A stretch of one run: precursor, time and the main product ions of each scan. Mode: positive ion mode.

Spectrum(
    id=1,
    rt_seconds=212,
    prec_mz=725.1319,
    peaks=[(115.0854,20),(129.1017,38),(140.0822,31),(157.1095,50),(183.1482,116),(184.1527,36),(209.0974,22),(226.1568,27),(229.1538,1000),(230.1559,105),(340.1904,21),(439.2958,36),(512.1984,22),(534.9810,23),(577.8058,22),(581.2009,25),(635.3699,22),(643.7073,32),(683.0444,23),(692.7355,28),(693.0643,30),(695.4179,36),(715.3825,25),(716.0466,21),(719.7128,29)]
)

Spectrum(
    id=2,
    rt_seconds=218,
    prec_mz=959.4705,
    peaks=[(183.1489,318),(184.1540,84),(189.1251,76),(211.1449,383),(212.1465,76),(258.1106,36),(286.1763,1000),(286.2542,32),(287.1815,133),(288.1791,51),(401.2371,66),(562.3127,32),(583.7643,36),(622.0350,61),(684.8256,32),(691.9841,34),(729.3487,32),(759.0995,48),(770.3657,34),(771.0060,32),(823.8948,33),(826.1432,36),(858.6338,33),(858.8995,45),(859.4260,38)]
)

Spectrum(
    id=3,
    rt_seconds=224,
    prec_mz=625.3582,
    peaks=[(199.1441,27),(393.9740,26),(413.9808,24),(455.9878,31),(475.9936,25),(477.9885,51),(540.0065,103),(541.0043,21),(558.0189,53),(622.0298,1000),(623.0323,217)]
)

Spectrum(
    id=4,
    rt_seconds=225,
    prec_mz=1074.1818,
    peaks=[(88.1024,50),(168.0786,71),(183.1469,238),(211.1457,140),(283.1215,51),(286.1761,1000),(287.1807,65),(305.1939,55),(379.2807,49),(468.8374,47),(475.1010,51),(499.3305,47),(571.9836,49),(696.8464,47),(713.9636,47),(745.0695,51),(812.3801,51),(845.3928,55),(845.7151,85),(865.9122,54),(897.0483,48),(903.4174,62),(940.1882,69),(946.4337,60),(946.9362,55),(1005.4141,60),(1050.4895,63),(1062.5314,54)]
)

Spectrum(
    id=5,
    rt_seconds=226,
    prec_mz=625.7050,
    peaks=[(351.9602,26),(393.9709,59),(413.9776,39),(416.9723,23),(456.9817,24),(457.9918,24),(477.9838,59),(478.9983,22),(540.0101,68),(541.0096,73),(542.0018,29),(622.0254,542),(623.0328,1000),(624.0389,136)]
)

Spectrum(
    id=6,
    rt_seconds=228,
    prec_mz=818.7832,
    peaks=[(137.0737,120),(169.1342,259),(171.1474,376),(183.1477,90),(197.1290,173),(198.1244,217),(199.1434,1000),(211.1452,80),(226.1174,624),(226.1519,121),(227.1021,289),(283.1306,178),(310.2169,135),(312.2282,251),(340.1903,162),(523.0403,89),(600.2700,102),(649.3251,114),(696.3460,92),(699.3569,84),(714.6950,169),(715.0390,230),(740.4352,148),(741.4292,87),(752.4073,204),(752.7294,238),(753.0826,115),(762.4205,107)]
)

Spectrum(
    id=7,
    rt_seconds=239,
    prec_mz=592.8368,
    peaks=[(115.0880,127),(120.0798,210),(129.0994,256),(169.1320,118),(181.0970,117),(185.0932,160),(197.1035,346),(198.1244,153),(214.1316,123),(217.1355,330),(226.1190,1000),(226.1576,97),(244.1645,363),(245.1285,200),(268.1276,90),(296.1732,166),(313.1974,109),(339.2004,390),(341.1494,109),(357.2476,91),(410.1720,93),(427.2130,95),(444.2357,185),(484.7902,96),(488.2112,111),(507.2252,115),(574.8307,115),(582.3596,379)]
)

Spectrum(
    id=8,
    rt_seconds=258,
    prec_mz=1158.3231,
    peaks=[(197.1285,281),(199.1794,777),(227.1755,1000),(243.1072,262),(298.1774,277),(426.2303,380),(572.3348,268),(572.8282,356),(582.3625,416),(589.3010,259),(666.3822,251),(691.3518,537),(711.4084,380),(784.9484,543),(785.4423,326),(824.4866,291),(862.4771,767),(871.4982,311),(872.0056,345),(933.5142,368),(937.5820,357),(952.5362,312),(953.0389,330),(1050.5938,257),(1143.6542,838),(1144.6571,682),(1155.1465,368),(1158.3180,930)]
)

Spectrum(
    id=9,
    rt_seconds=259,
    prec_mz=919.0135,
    peaks=[(110.0719,345),(169.1365,323),(172.1091,362),(183.1499,219),(197.1282,225),(200.1018,502),(205.1196,314),(211.1437,254),(228.1375,185),(252.1087,315),(280.1643,504),(282.1790,368),(298.1721,301),(313.1868,1000),(379.1745,217),(381.2487,277),(408.2245,226),(409.2440,229),(426.2352,335),(426.2691,426),(448.2246,407),(470.2758,212),(522.3303,231),(572.3268,374),(572.8345,248),(729.4099,369),(862.4835,417),(863.4810,218)]
)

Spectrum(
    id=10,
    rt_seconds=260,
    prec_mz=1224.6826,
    peaks=[(172.1074,211),(200.1035,453),(252.1065,104),(296.1615,124),(298.2163,118),(313.1864,1000),(314.1944,150),(381.2491,215),(398.2696,111),(409.2415,204),(415.2562,128),(426.2668,338),(522.3293,115),(539.3524,158),(540.3568,114),(636.3676,112),(666.3509,143),(729.4030,104),(784.9449,154),(785.4399,141),(862.4735,124),(970.5449,124),(1053.0970,104),(1143.6542,182),(1144.6458,135),(1154.6228,129),(1218.6615,117),(1224.6947,406)]
)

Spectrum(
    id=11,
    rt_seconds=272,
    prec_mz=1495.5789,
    peaks=[(180.1029,169),(211.1420,157),(226.1167,187),(263.1739,362),(291.1706,515),(293.1865,1000),(294.1909,179),(303.1665,210),(321.1811,987),(322.1852,306),(354.1787,176),(357.2025,146),(388.2236,127),(453.2471,122),(501.3046,354),(503.3231,125),(531.3196,541),(532.3194,158),(552.3105,219),(862.4663,125),(1143.6510,190),(1434.0419,204),(1441.0637,170),(1441.3031,305),(1441.5669,597),(1441.8103,408),(1442.0651,259),(1491.3330,111)]
)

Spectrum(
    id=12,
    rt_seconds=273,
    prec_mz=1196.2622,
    peaks=[(169.1316,180),(197.1300,194),(205.1160,191),(211.1432,231),(226.1217,228),(280.1648,211),(293.1850,412),(321.1804,1000),(322.1775,177),(354.1745,253),(408.2202,171),(415.2526,154),(426.2328,294),(448.2260,173),(453.2581,198),(492.7811,165),(501.3074,242),(531.3152,231),(552.3132,248),(572.3265,534),(572.8352,158),(729.3979,211),(862.4788,376),(863.4804,287),(939.5395,154),(1143.6444,708),(1144.6503,378),(1145.6423,155)]
)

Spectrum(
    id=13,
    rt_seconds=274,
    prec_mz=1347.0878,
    peaks=[(197.1283,258),(268.1666,312),(325.1864,1000),(396.2248,598),(495.2974,178),(509.3066,437),(566.3292,325),(567.3357,244),(580.3438,129),(622.3857,232),(623.3932,151),(679.4086,279),(680.4189,131),(735.4781,127),(784.9303,241),(792.4927,273),(793.4944,122),(862.4822,260),(866.9779,136),(905.5753,181),(906.5767,134),(1143.6591,281),(1144.6631,171),(1154.6420,172),(1212.1597,168),(1290.4092,126),(1290.7185,265),(1347.0934,552)]
)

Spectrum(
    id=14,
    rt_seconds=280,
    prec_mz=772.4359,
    peaks=[(110.0716,457),(115.0850,93),(136.0738,229),(157.0998,183),(183.1478,297),(198.1236,261),(211.1425,281),(217.1362,94),(226.1181,541),(226.1523,287),(227.1014,180),(228.1313,89),(229.1524,1000),(231.1566,87),(239.1093,92),(261.1220,101),(268.1273,97),(268.1649,143),(311.2137,169),(323.1658,87),(324.2308,124),(339.2035,177),(340.1610,165),(340.1926,160),(382.1559,98),(488.2280,87),(622.0329,112),(668.3073,90)]
)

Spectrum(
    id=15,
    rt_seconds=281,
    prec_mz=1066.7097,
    peaks=[(120.0812,94),(136.0807,117),(183.1507,156),(187.1071,1000),(209.0891,99),(211.1454,408),(217.1351,107),(226.1140,120),(233.1274,112),(282.1771,94),(299.2073,127),(318.1465,128),(324.2255,110),(340.1631,121),(344.2025,139),(410.2370,363),(411.2474,113),(436.2506,113),(437.2254,114),(453.2430,154),(465.2104,110),(473.2351,132),(523.3276,152),(578.3193,101),(596.3416,95),(658.3339,99),(683.3705,112),(776.4705,110)]
)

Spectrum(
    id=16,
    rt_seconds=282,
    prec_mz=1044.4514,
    peaks=[(169.0941,203),(169.1354,274),(185.1274,364),(205.1184,269),(211.1455,383),(226.1192,1000),(243.1450,212),(268.1674,296),(282.1835,217),(298.1776,200),(323.1761,355),(354.1770,898),(355.1805,224),(410.2370,269),(426.2383,200),(448.2335,257),(453.2539,342),(566.3328,268),(572.3311,222),(578.2891,239),(785.4526,222),(862.4786,307),(873.5536,313),(889.5275,224),(890.0150,410),(1038.1315,239),(1038.6064,291),(1039.1272,205)]
)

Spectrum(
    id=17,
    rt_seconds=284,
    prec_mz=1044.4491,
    peaks=[(136.0748,220),(183.1468,257),(185.1295,287),(211.1415,300),(226.1181,1000),(226.1545,160),(227.1228,207),(233.1281,255),(245.1276,254),(252.1107,181),(261.1248,231),(282.1773,205),(318.1469,216),(323.1714,360),(354.1756,536),(410.2418,230),(426.2355,185),(436.2610,168),(448.2229,198),(453.2411,311),(572.3225,173),(604.8337,162),(729.4056,183),(784.9490,219),(889.5410,168),(890.0255,279),(890.5275,159),(1038.6301,233)]
)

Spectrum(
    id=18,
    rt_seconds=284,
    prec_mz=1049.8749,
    peaks=[(130.0656,134),(136.0729,166),(169.0978,181),(169.1319,296),(183.1510,561),(185.1324,147),(197.1274,128),(198.1241,186),(205.1183,317),(211.1430,240),(217.1375,137),(226.1173,1000),(228.1372,168),(242.1533,133),(243.1413,200),(268.1636,221),(282.1829,267),(310.1737,141),(323.1760,204),(354.1758,227),(408.2605,155),(453.2447,317),(604.8370,134),(620.3746,179),(729.4017,133),(784.9521,132),(889.5286,170),(890.0184,164)]
)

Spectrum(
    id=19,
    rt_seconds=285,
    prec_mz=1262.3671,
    peaks=[(183.1522,494),(211.1440,544),(226.1190,1000),(227.1154,255),(233.1261,278),(268.1660,693),(282.1824,320),(318.1454,275),(340.1628,460),(344.1930,279),(367.2358,359),(410.2387,919),(436.2549,307),(437.2188,328),(453.2471,339),(465.2150,335),(473.2369,277),(480.3236,445),(566.3267,344),(578.3004,610),(579.3059,266),(974.0144,293),(974.9887,309),(1030.5352,264),(1071.5588,776),(1072.0590,914),(1072.5741,389),(1128.5927,316)]
)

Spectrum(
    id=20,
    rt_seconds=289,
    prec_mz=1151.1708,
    peaks=[(183.1489,480),(198.1220,215),(211.1449,482),(226.1176,1000),(227.1166,203),(244.1651,279),(245.1276,309),(268.1672,193),(282.1803,169),(318.1453,185),(324.2255,210),(340.1614,359),(367.2343,179),(410.2328,408),(453.2409,184),(465.2130,290),(473.2345,344),(566.3285,249),(578.3130,259),(584.3044,463),(584.8153,339),(682.3683,175),(682.8730,193),(776.4631,316),(889.5527,213),(942.4923,217),(1127.1420,182),(1143.6273,172)]
)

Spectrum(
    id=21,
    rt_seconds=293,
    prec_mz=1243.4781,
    peaks=[(120.0816,220),(183.1477,311),(211.1462,321),(226.1176,1000),(233.1282,317),(244.1658,304),(245.1273,248),(268.1670,590),(318.1475,422),(340.1606,545),(344.1950,227),(367.2291,537),(410.2386,484),(437.2188,317),(453.2459,287),(465.2144,358),(480.3175,259),(566.3316,438),(578.2880,246),(584.3119,386),(584.8065,392),(677.4020,279),(682.3577,237),(776.4692,241),(889.5493,335),(1072.8593,282),(1167.6082,449),(1168.6141,245)]
)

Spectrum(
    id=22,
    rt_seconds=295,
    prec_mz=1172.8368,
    peaks=[(84.0453,76),(183.1470,179),(197.1297,157),(199.1444,103),(200.1388,99),(209.0928,86),(211.1461,151),(226.1188,661),(227.1138,124),(248.1228,86),(257.1316,84),(306.1786,76),(327.1672,120),(345.1784,1000),(346.1782,167),(408.2642,128),(421.2499,85),(436.2548,273),(437.2611,131),(458.2681,81),(487.2631,82),(555.3154,105),(598.2914,91),(626.3887,75),(697.3873,76),(780.4282,242),(1159.2822,103),(1169.9348,83)]
)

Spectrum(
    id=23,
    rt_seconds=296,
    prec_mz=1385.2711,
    peaks=[(110.0703,122),(171.1487,97),(183.1454,122),(197.1257,95),(198.1247,155),(211.1468,91),(212.1613,92),(226.1197,540),(258.1134,82),(323.1812,203),(327.1744,133),(345.1786,1000),(382.2428,91),(424.2797,94),(436.2525,458),(512.2878,98),(537.2958,84),(555.3167,101),(598.2859,134),(624.3662,116),(663.4027,89),(677.4130,92),(694.4122,109),(780.4210,160),(812.4293,81),(862.4603,100),(1042.5731,81),(1226.7028,98)]
)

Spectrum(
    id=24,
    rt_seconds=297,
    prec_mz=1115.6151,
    peaks=[(101.0697,123),(110.0695,152),(169.1336,267),(183.1496,464),(198.1264,338),(199.1439,390),(200.1442,169),(211.1429,430),(217.1323,213),(226.1182,1000),(227.1154,137),(309.1570,144),(323.1703,160),(327.1619,146),(339.1991,157),(345.1789,157),(354.1758,176),(409.2831,123),(436.2625,145),(440.2530,139),(453.2401,123),(470.2473,200),(480.3142,137),(511.2890,219),(598.3038,145),(624.3736,371),(697.3842,140),(947.5421,121)]
)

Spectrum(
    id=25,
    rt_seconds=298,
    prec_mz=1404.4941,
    peaks=[(101.0683,150),(129.1037,268),(169.1306,241),(171.1481,273),(183.1494,192),(197.1282,255),(198.1241,153),(199.1433,295),(211.1428,294),(226.1190,1000),(268.1664,187),(312.2268,239),(323.1717,228),(327.1736,173),(338.2089,183),(410.2346,210),(422.2466,169),(436.2582,578),(437.2605,162),(438.2565,151),(453.2447,141),(480.3133,157),(511.2875,387),(598.2981,261),(606.3638,157),(624.3657,216),(677.4167,148),(834.5098,153)]
)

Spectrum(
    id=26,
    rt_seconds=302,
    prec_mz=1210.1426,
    peaks=[(169.1327,172),(183.1484,604),(198.1250,226),(211.1436,348),(217.1343,144),(226.1183,1000),(227.1212,216),(245.1267,136),(268.1660,318),(282.1824,151),(323.1679,251),(354.1817,148),(367.2351,179),(408.2598,134),(410.2450,175),(422.2396,155),(436.2547,410),(437.2538,178),(470.2432,217),(473.2404,141),(511.2897,148),(572.3215,158),(578.2887,148),(598.2986,202),(624.3669,251),(1059.6201,146),(1143.6562,184),(1144.6561,158)]
)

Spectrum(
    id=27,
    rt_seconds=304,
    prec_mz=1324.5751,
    peaks=[(136.0744,148),(183.1499,446),(197.1268,172),(211.1451,381),(217.1375,166),(226.1173,1000),(268.1269,180),(268.1663,264),(309.1547,177),(323.1759,167),(339.2099,197),(344.1886,204),(354.1784,146),(367.2288,246),(410.2411,200),(426.2320,160),(436.2626,428),(437.2596,160),(440.2461,170),(453.2430,157),(507.2316,180),(511.2914,199),(572.8251,177),(598.2986,188),(624.3633,243),(625.3735,164),(1059.6055,147),(1144.6405,170)]
)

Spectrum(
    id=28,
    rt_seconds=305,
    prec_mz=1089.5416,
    peaks=[(169.0961,133),(169.1349,157),(183.1507,421),(198.1239,238),(211.1422,588),(212.1443,150),(217.1313,162),(226.1180,1000),(226.1552,130),(227.1187,133),(261.1216,120),(309.1559,130),(323.1707,165),(325.2261,161),(327.1634,134),(339.2015,124),(340.1628,173),(367.2313,150),(410.2374,175),(436.2552,359),(453.2460,258),(470.2438,118),(473.2421,132),(511.2871,156),(578.3086,131),(624.3727,148),(677.3871,172),(776.4664,121)]
)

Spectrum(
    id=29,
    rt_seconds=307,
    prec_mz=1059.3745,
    peaks=[(136.0777,112),(169.1333,237),(181.0949,107),(183.1492,445),(198.1214,184),(211.1448,659),(215.1365,124),(226.1170,1000),(227.1239,141),(245.1297,147),(268.1626,146),(323.1724,239),(324.2247,107),(327.1695,167),(339.2021,153),(340.1921,129),(354.1762,137),(367.2357,120),(410.2388,128),(436.2557,366),(437.2554,149),(473.2370,149),(507.2192,120),(511.2978,131),(566.3315,168),(578.3197,113),(624.3668,161),(862.4803,111)]
)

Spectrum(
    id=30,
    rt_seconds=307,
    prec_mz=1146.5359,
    peaks=[(101.0731,107),(129.1008,128),(183.1470,381),(200.1404,124),(203.1209,147),(211.1411,246),(226.1179,1000),(245.1319,104),(260.1055,118),(268.1650,121),(327.1692,130),(339.1996,112),(410.2375,157),(436.2523,254),(437.2614,110),(440.2458,123),(453.2477,175),(470.2443,122),(487.2640,139),(507.2204,123),(511.2878,204),(572.8268,105),(598.2979,198),(624.3699,179),(697.3632,158),(1059.6150,178),(1060.6393,121),(1143.6514,118)]
)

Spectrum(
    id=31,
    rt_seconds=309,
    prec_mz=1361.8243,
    peaks=[(181.0973,233),(183.1515,282),(198.1245,205),(211.1423,544),(226.1194,1000),(228.1384,155),(268.1708,217),(305.1643,144),(323.1707,247),(324.1742,135),(327.1624,135),(339.2466,156),(367.2328,238),(410.2464,241),(436.2545,459),(437.2604,162),(453.2545,175),(465.2255,140),(471.2538,146),(493.2798,153),(511.2969,184),(535.3179,137),(566.3275,188),(624.3689,294),(862.4853,147),(1059.6206,211),(1060.6167,159),(1143.6489,262)]
)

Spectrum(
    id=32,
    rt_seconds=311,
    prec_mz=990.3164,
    peaks=[(110.0720,118),(115.0861,136),(169.1333,121),(183.1495,383),(198.1239,235),(211.1441,307),(226.1174,1000),(226.1498,114),(309.1572,121),(323.1718,260),(325.1860,103),(327.1678,172),(354.1758,242),(388.1641,118),(436.2542,225),(444.2372,104),(453.2476,177),(470.2377,115),(507.2227,119),(511.2910,110),(583.8393,113),(598.3052,143),(624.3684,170),(640.3696,176),(640.8892,142),(753.4390,102),(862.4750,105),(946.5330,105)]
)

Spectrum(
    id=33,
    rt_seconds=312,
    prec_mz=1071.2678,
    peaks=[(110.0707,177),(183.1499,336),(198.1249,216),(211.1444,484),(217.1350,119),(226.1183,1000),(226.1569,125),(227.1196,125),(309.1604,170),(323.1713,290),(327.1694,146),(354.1770,249),(396.2244,147),(408.2574,119),(410.2434,123),(436.2505,342),(453.2389,119),(507.2233,176),(511.2878,216),(533.3065,150),(598.3005,171),(624.3716,274),(626.3797,130),(640.3726,180),(640.8793,150),(697.3684,168),(753.4423,153),(873.5630,124)]
)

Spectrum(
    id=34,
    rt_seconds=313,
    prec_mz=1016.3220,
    peaks=[(86.0979,185),(110.0714,163),(129.1027,249),(136.0747,250),(183.1489,533),(198.1238,287),(199.1049,176),(211.1451,463),(212.1436,162),(217.1350,190),(226.1179,1000),(227.1210,170),(245.1291,201),(268.1638,180),(286.1342,156),(309.1559,181),(311.2077,157),(325.1878,218),(327.1689,214),(339.2024,204),(354.1773,237),(410.2347,212),(436.2511,393),(452.2847,216),(453.2471,153),(470.2374,175),(511.2893,362),(624.3630,195)]
)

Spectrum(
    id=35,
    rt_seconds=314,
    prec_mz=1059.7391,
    peaks=[(110.0709,123),(136.0771,160),(171.1116,124),(183.1494,458),(198.1225,110),(211.1438,246),(217.1370,122),(226.1196,1000),(226.1503,112),(227.1212,171),(268.1700,108),(308.1956,114),(318.1478,133),(323.1711,213),(354.1765,132),(367.2297,252),(436.2617,202),(453.2465,218),(470.2465,137),(487.2864,147),(508.2295,128),(511.2839,196),(599.3096,105),(624.3627,124),(648.4365,108),(696.5698,106),(697.3785,108),(812.4503,124)]
)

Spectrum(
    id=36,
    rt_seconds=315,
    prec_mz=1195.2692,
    peaks=[(183.1495,355),(198.1227,253),(205.1174,189),(211.1441,584),(226.1185,1000),(268.1302,658),(286.1406,385),(309.1575,186),(323.1712,282),(325.1867,184),(327.1703,240),(371.2312,256),(381.2173,419),(399.2213,317),(426.2389,199),(436.2584,520),(440.2558,177),(507.2285,178),(511.2793,226),(598.3005,210),(624.3735,302),(862.4816,220),(905.4762,186),(946.5306,197),(1059.6219,282),(1060.5822,225),(1143.6539,261),(1144.6534,183)]
)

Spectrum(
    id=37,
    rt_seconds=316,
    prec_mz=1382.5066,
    peaks=[(136.0761,266),(169.0976,369),(183.1496,406),(226.1191,471),(268.1635,397),(339.2388,254),(367.2347,271),(410.2433,505),(437.2138,269),(460.2185,260),(465.2090,258),(480.3135,299),(481.3232,226),(566.3260,750),(578.3055,371),(584.8115,285),(677.4004,315),(679.4084,276),(736.3695,438),(776.4697,320),(961.4722,445),(975.5623,245),(1167.6024,317),(1284.7040,245),(1285.6998,301),(1363.7244,1000),(1364.7355,599),(1365.7278,226)]
)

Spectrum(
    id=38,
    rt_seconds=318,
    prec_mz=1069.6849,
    peaks=[(84.0456,169),(169.0967,162),(183.1493,579),(197.1275,233),(198.1282,273),(211.1428,487),(226.1195,1000),(227.1183,166),(252.1081,142),(309.1555,192),(323.1669,370),(325.1889,138),(327.1676,246),(354.1731,297),(372.1502,133),(388.1650,156),(408.2617,149),(421.2804,149),(436.2531,344),(437.2534,156),(440.2509,139),(453.2410,172),(507.2212,199),(511.2872,225),(598.2949,197),(624.3701,195),(640.3746,318),(1059.6199,254)]
)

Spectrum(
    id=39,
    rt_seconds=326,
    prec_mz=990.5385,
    peaks=[(101.0687,132),(110.0703,197),(169.1376,136),(183.1490,411),(198.1231,152),(211.1441,332),(217.1310,135),(226.1192,1000),(227.1033,173),(261.1195,132),(308.1942,111),(322.1742,165),(323.1699,325),(327.1667,204),(340.1634,115),(354.1754,112),(371.2096,110),(436.2485,120),(453.2324,109),(473.2424,120),(509.3204,127),(572.3099,122),(598.3026,178),(640.3753,146),(729.4024,106),(740.3680,115),(812.4393,110),(894.4848,109)]
)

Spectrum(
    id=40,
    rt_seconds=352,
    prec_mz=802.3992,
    peaks=[(173.0156,59),(181.1709,53),(184.9915,74),(220.0354,456),(226.1142,56),(229.0818,54),(239.1122,58),(268.0526,56),(337.2749,1000),(338.2821,236),(339.2812,55),(340.1858,50),(363.9188,46),(422.9522,72),(430.1213,62),(437.2097,54),(465.0682,54),(466.1393,54),(466.8008,58),(483.8690,54),(507.1952,69),(557.3057,60),(593.7204,47),(600.9508,47),(628.3326,50),(656.1364,52),(716.0059,51),(724.0547,60)]
)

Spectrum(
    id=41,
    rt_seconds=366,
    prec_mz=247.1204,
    peaks=[(130.8956,61),(135.0712,80),(136.0862,99),(136.9319,69),(153.0039,52),(155.0394,83),(177.0938,51),(183.9382,64),(190.1633,59),(193.1109,48),(195.1195,66),(202.9837,63),(203.0626,61),(211.1046,159),(212.0993,100),(229.1138,209),(245.1604,52),(247.1201,1000)]
)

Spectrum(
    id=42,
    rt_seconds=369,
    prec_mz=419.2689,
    peaks=[(134.0750,24),(149.0310,22),(188.9844,31),(203.0637,26),(211.1018,155),(211.1457,24),(229.1092,312),(230.1166,45),(247.1209,767),(248.1274,51),(250.1813,22),(251.8425,25),(255.1477,24),(264.1213,22),(265.1329,1000),(266.1367,159),(276.9121,32),(283.1435,115),(284.1396,61),(287.9980,26),(299.9759,38),(303.0136,22),(337.2099,25),(347.0687,22),(373.1281,25),(401.2538,28),(417.2460,26),(419.2708,32)]
)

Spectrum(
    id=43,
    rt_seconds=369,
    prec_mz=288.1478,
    peaks=[(118.0630,71),(145.0010,61),(146.9935,97),(149.0148,74),(151.0015,55),(185.0264,66),(186.9723,59),(210.9600,66),(211.0988,159),(218.0147,61),(219.9204,61),(225.9790,59),(229.1098,423),(230.1254,64),(232.0987,81),(233.8723,67),(247.1242,696),(248.1280,116),(249.1481,59),(265.1288,1000),(266.1357,84),(267.1248,66),(271.1270,76),(273.1275,63),(276.8511,66),(283.1449,101),(284.1431,56)]
)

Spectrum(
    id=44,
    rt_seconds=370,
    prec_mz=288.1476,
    peaks=[(107.0833,69),(113.9655,63),(134.0088,55),(149.0783,59),(161.0965,53),(165.0083,53),(186.9864,51),(211.1033,120),(217.0770,73),(229.1199,65),(230.1164,102),(233.0292,76),(247.1231,728),(248.1244,99),(249.1274,73),(249.1539,96),(250.1534,51),(265.0866,65),(265.1332,1000),(273.1430,69),(283.1471,67)]
)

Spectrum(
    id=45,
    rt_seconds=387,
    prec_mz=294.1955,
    peaks=[(79.0526,40),(99.0235,44),(109.0992,62),(112.0256,60),(115.9552,31),(131.0001,337),(140.9489,32),(149.0124,509),(153.0146,47),(167.0212,263),(167.0522,43),(168.0632,31),(185.0321,80),(199.0768,32),(201.1828,57),(209.0939,35),(223.0499,328),(233.0974,32),(239.1327,347),(240.0990,41),(248.9964,30),(252.1164,30),(257.1412,385),(257.2116,37),(275.1534,1000),(275.3378,31),(276.1536,264),(284.9128,31)]
)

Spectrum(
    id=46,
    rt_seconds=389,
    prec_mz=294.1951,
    peaks=[(98.9731,56),(109.1046,59),(112.0296,56),(115.0931,55),(116.9836,64),(123.1144,54),(131.0019,313),(132.0093,59),(149.0116,240),(151.0295,73),(164.9148,56),(167.0204,299),(180.0455,64),(183.0481,54),(185.0327,83),(192.9561,107),(196.0412,61),(213.0585,68),(223.0434,88),(224.0482,70),(229.1215,70),(237.1124,59),(239.1297,260),(247.1170,78),(257.1417,177),(258.1453,77),(275.1523,1000),(276.1608,70)]
)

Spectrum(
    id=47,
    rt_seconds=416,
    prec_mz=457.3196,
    peaks=[(239.1317,165),(257.1415,279),(258.1467,33),(275.1534,1000),(276.1554,104),(277.1860,41),(293.1635,362),(294.1681,44),(311.1742,25)]
)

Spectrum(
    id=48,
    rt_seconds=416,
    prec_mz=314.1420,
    peaks=[(93.0703,34),(105.0331,29),(107.0905,30),(124.1235,28),(133.1041,24),(140.9940,48),(149.0598,62),(172.1206,23),(177.0044,33),(190.9996,30),(199.0431,28),(204.0684,26),(207.0048,27),(239.1310,161),(245.1481,41),(253.0890,24),(255.1043,33),(256.1007,25),(257.1420,308),(267.0710,39),(271.0965,39),(275.1523,1000),(275.3058,23),(276.1632,40),(292.1287,25),(293.1649,387),(294.1662,52),(311.1740,48)]
)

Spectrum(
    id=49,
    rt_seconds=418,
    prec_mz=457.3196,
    peaks=[(239.1316,160),(240.1334,21),(257.1411,253),(258.1452,25),(275.1531,1000),(276.1577,137),(277.1627,26),(277.1888,53),(293.1633,439),(294.1669,49),(311.1753,42)]
)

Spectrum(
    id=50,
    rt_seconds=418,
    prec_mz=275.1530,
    peaks=[(84.9874,13),(103.9832,14),(108.9971,18),(110.9706,15),(112.9915,30),(128.9839,12),(165.0108,15),(165.0957,16),(175.0921,11),(189.1373,11),(223.1565,33),(226.1360,11),(231.0907,17),(232.0954,14),(237.1315,16),(239.1336,243),(240.1351,19),(241.1149,20),(241.1648,26),(256.9949,12),(257.1429,282),(258.1470,112),(259.1346,16),(259.1816,11),(261.1311,12),(264.1184,15),(268.3284,11),(275.1528,1000)]
)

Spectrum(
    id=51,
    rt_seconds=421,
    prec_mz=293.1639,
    peaks=[(82.9823,32),(148.0740,24),(156.9746,29),(172.9128,26),(193.1233,22),(205.0728,32),(210.1259,27),(239.1304,248),(240.1279,76),(257.1406,330),(261.1885,24),(273.1637,26),(275.1531,1000),(276.1106,24),(276.1553,45),(277.1432,25),(277.3290,28),(279.7806,24),(293.1649,331)]
)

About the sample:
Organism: Homo sapiens
Instrument: maXis
Method: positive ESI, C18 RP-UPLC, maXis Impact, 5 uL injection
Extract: methanol-water (4:1)
Material: breast milk
Clinical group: healthy
Tags: breast milk, GNPS, SEED CMI
Repository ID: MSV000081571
